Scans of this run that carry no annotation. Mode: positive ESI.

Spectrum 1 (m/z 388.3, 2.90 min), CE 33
++++ (over 50%): 371.2

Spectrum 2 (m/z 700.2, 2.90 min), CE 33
++++ (over 50%): 235.0	341.2
++ (5 to 20%): 204.9	271.2	291.2	323.3	358.8	519.9	520.7
+ (up to 5%): 217.0	239.1	259.2	263.2	311.2	325.2	358.2	667.4	682.5

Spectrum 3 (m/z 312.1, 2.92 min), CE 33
++++ (over 50%): 294.9
++ (5 to 20%): 163.0
+ (up to 5%): 145.0	259.1	280.2	293.5

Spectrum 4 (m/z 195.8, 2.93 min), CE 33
++++ (over 50%): 164.0
+++ (20 to 50%): 163.2
++ (5 to 20%): 177.1	181.7
+ (up to 5%): 148.9	167.2	178.0	179.1

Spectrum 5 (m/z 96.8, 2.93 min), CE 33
++++ (over 50%): 96.8
+ (up to 5%): 67.0	67.9	69.1

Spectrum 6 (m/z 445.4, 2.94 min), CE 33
++++ (over 50%): 301.1	343.3	383.4	427.4
+++ (20 to 50%): 315.2
++ (5 to 20%): 302.2	344.3	384.4	385.4	428.3	429.1
+ (up to 5%): 253.2	283.4	298.2	316.3	325.4	365.3	386.3

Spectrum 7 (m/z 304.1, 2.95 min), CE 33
++++ (over 50%): 286.9
++ (5 to 20%): 199.1
+ (up to 5%): 110.9	147.0	271.1	272.1	285.4	286.0

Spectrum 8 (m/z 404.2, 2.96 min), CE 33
++++ (over 50%): 225.1
+++ (20 to 50%): 207.0
++ (5 to 20%): 241.9
+ (up to 5%): 175.1	180.2

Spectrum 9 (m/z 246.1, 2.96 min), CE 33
++++ (over 50%): 199.9
++ (5 to 20%): 198.9	228.8
+ (up to 5%): 198.0	201.0	228.0

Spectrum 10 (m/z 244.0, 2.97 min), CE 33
++++ (over 50%): 197.9
++ (5 to 20%): 227.0
+ (up to 5%): 199.0

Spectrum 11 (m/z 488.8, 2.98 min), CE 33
++++ (over 50%): 244.0	245.9
+++ (20 to 50%): 245.1
++ (5 to 20%): 198.0	200.0
+ (up to 5%): 199.1	227.0

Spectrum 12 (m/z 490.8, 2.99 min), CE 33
++++ (over 50%): 246.1
+++ (20 to 50%): 244.1	245.1	247.1
++ (5 to 20%): 198.1	199.1	200.1	201.1	211.1	317.3
+ (up to 5%): 163.1	229.0	287.4	318.2	342.2	459.5	471.5	473.5

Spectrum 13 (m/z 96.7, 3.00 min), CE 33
++++ (over 50%): 95.9	97.0

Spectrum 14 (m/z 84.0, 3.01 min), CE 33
++++ (over 50%): 83.9

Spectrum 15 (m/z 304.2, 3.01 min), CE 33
++++ (over 50%): 286.8
++ (5 to 20%): 199.1
+ (up to 5%): 111.0	147.2	259.1	272.1	285.2

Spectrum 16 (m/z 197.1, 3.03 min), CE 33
++++ (over 50%): 178.1	179.0
++ (5 to 20%): 150.1	151.0
+ (up to 5%): 164.0	166.2	180.0

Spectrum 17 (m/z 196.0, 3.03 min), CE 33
++++ (over 50%): 177.9
++ (5 to 20%): 150.1	163.9
+ (up to 5%): 163.2	178.9

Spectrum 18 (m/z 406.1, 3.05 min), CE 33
++++ (over 50%): 209.2
+++ (20 to 50%): 226.9
+ (up to 5%): 133.1	151.1	167.1	173.2	191.2	244.2	245.2	374.2	388.6	389.3

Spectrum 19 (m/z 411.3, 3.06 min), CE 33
++++ (over 50%): 203.2	327.3	355.3	393.4
+++ (20 to 50%): 201.1	249.2
++ (5 to 20%): 175.0	185.1	231.2	250.3	288.4	291.4	328.1	351.5	353.4	356.3	379.8	394.4

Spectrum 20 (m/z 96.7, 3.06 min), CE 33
++++ (over 50%): 95.9	96.9

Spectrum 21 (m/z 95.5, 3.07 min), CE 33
++++ (over 50%): 95.8
+ (up to 5%): 63.0	66.9

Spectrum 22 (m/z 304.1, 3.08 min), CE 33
++++ (over 50%): 286.9
++ (5 to 20%): 199.1
+ (up to 5%): 111.1	147.1	170.9	172.0	248.2	262.3	272.1	274.3	275.0	275.9	285.2	285.9

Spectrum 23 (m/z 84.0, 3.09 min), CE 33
++++ (over 50%): 83.8
+ (up to 5%): 73.9

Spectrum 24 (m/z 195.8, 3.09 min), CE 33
++++ (over 50%): 164.0
+++ (20 to 50%): 163.2
++ (5 to 20%): 177.1	178.0	181.5
+ (up to 5%): 179.1

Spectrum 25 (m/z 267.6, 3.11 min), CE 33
++++ (over 50%): 244.9
+++ (20 to 50%): 120.0	132.0	231.1
++ (5 to 20%): 86.0	249.3	258.8
+ (up to 5%): 90.7	121.0	133.1	211.2	221.0	232.2	235.0	236.0	248.4	250.1	251.1

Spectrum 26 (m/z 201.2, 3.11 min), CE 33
++++ (over 50%): 184.2
++ (5 to 20%): 183.1
+ (up to 5%): 71.8	154.0	168.9	182.0	185.2

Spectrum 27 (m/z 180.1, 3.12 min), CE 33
++++ (over 50%): 163.0
+++ (20 to 50%): 133.0	134.0
++ (5 to 20%): 132.0	135.1	160.9	161.9
+ (up to 5%): 123.1	136.9	145.0	146.9	148.0	149.0	151.0	152.0	180.2

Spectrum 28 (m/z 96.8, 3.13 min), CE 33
++++ (over 50%): 96.9
+ (up to 5%): 79.0

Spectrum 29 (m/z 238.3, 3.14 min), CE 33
++++ (over 50%): 220.1
+++ (20 to 50%): 95.9	110.0
++ (5 to 20%): 192.2	202.1	221.1
+ (up to 5%): 96.9	108.0	109.1	111.0	122.1	159.2	161.2	163.1	174.1	175.3	203.3	210.1

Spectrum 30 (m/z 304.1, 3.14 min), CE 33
++++ (over 50%): 286.8
++ (5 to 20%): 199.1	286.2
+ (up to 5%): 111.0	147.0	272.4	285.3

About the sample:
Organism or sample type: Nicotiana tabacum
Strain: White Burley
Material: leaf
Method: LC-MS positive ion mode, Thermo LTQ
Project: M-CMV infected Nicotiana tabacum
Repository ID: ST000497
